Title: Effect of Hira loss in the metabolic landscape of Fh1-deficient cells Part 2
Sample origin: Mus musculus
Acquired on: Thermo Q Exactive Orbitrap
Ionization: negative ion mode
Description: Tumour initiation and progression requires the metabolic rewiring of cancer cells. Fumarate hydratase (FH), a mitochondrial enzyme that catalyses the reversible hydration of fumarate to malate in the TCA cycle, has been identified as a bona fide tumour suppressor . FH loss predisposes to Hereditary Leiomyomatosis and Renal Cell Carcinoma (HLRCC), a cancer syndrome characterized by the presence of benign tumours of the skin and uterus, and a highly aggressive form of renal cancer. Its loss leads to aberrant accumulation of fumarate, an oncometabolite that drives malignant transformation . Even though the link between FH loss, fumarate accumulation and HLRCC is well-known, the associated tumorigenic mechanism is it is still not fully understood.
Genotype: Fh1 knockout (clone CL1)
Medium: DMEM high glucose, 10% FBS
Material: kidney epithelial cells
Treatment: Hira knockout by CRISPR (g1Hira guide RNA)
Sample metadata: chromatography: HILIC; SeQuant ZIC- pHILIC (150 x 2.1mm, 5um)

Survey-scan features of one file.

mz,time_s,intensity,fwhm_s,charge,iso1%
119.071,160,1.2e5,11,-,-
219.087,160,1.2e5,5,-,-
150.056,162,1.1e6,6,1,8
192.034,162,7.7e5,11,1,6
345.127,162,5.4e5,5,-,-
166.051,162,3.9e5,8,-,-
138.056,162,1.8e5,10,-,-
372.126,162,1.2e5,10,-,-
114.056,162,1.1e5,23,-,-
154.051,162,9.8e4,13,-,-
78.919,162,9.5e4,39,-,-
379.155,163,3.0e5,5,-,-
406.199,163,2.6e5,8,-,-
158.046,163,1.0e5,8,-,-
190.049,163,1.0e5,5,-,-
98.025,164,6.1e5,8,1,6
162.023,164,5.3e5,8,-,-
201.088,164,3.2e5,8,-,-
103.040,165,4.4e5,10,-,-
221.093,165,1.6e5,11,-,-
136.991,167,1.7e5,9,-,-
159.030,167,1.4e5,13,-,-
89.025,168,7.7e5,11,-,-
154.037,168,1.1e5,16,-,-
204.067,169,3.6e5,9,1,15
244.130,169,1.2e5,19,-,-
411.157,169,1.0e5,8,-,-
355.098,170,1.0e5,14,-,-
255.089,172,2.1e5,11,-,-
187.061,172,1.6e5,15,-,-
98.025,173,5.9e5,6,-,-
160.062,173,5.4e5,10,-,-
250.037,173,1.4e5,16,-,-
111.020,175,4.9e5,14,-,-
402.194,175,4.0e5,16,1,21
252.088,175,3.4e5,9,-,-
219.186,175,1.2e5,53,-,-
236.060,175,1.1e5,9,-,-
451.174,177,1.7e5,16,-,-
318.029,177,1.2e5,16,-,-
128.942,177,1.2e5,9,-,-
213.012,177,1.2e5,14,2,35
111.020,178,1.0e6,6,-,-
218.121,178,9.1e4,14,-,-
146.082,179,5.1e5,11,1,10
96.009,179,3.2e5,18,-,-
219.101,179,2.8e5,11,-,-
316.080,179,2.8e5,13,-,-
189.034,179,1.4e5,11,-,-
700.290,179,8.9e4,6,-,-
179.035,181,1.1e6,10,1,10
459.197,181,1.1e6,10,1,23
429.192,181,9.4e5,13,1,20
240.085,181,6.6e5,15,1,12
456.236,181,4.7e5,18,1,28
298.030,181,3.8e5,16,-,-
107.050,181,3.2e5,13,-,-
670.285,181,2.4e5,10,-,-
445.201,181,1.7e5,10,-,-
254.080,181,1.5e5,13,-,-
481.179,181,1.3e5,11,-,-
398.146,181,9.1e4,9,-,-
277.018,182,4.0e5,8,-,-
300.028,182,3.8e5,16,1,10
640.280,182,1.4e5,13,-,-
303.081,182,9.2e4,14,-,-
85.030,183,6.5e5,8,-,-
73.030,183,5.9e5,9,-,-
88.040,183,4.4e5,15,-,-
262.067,183,1.5e5,18,-,-
175.061,183,1.5e5,9,-,-
218.069,183,1.2e5,11,-,-
218.134,183,1.2e5,11,-,-
249.063,186,1.1e5,10,-,-
407.147,186,9.4e4,16,-,-
130.051,187,9.6e5,11,1,6
363.142,187,1.2e5,9,-,-
347.146,188,3.5e5,15,1,18
144.030,188,2.7e5,13,-,-
110.976,188,1.4e5,10,-,-
180.034,188,9.4e4,24,-,-
73.030,191,5.9e5,10,-,-
180.042,191,1.4e5,10,-,-
409.183,192,1.3e5,13,-,-
138.020,193,7.9e5,63,1,9
196.073,193,2.9e5,11,1,13
144.067,194,2.6e5,15,-,-
250.037,194,1.6e5,32,-,-
148.007,194,1.6e5,11,-,-
169.062,194,1.0e5,13,-,-
206.047,196,2.8e5,32,-,-
90.028,197,8.5e5,10,-,-
203.104,197,2.7e5,14,-,-
101.024,197,2.7e5,10,-,-
85.030,198,6.4e5,19,-,-
337.162,198,1.3e5,10,-,-
216.051,198,1.2e5,10,-,-
216.088,200,2.7e5,20,-,-
202.072,200,9.0e4,13,-,-
208.119,201,4.1e5,14,-,-
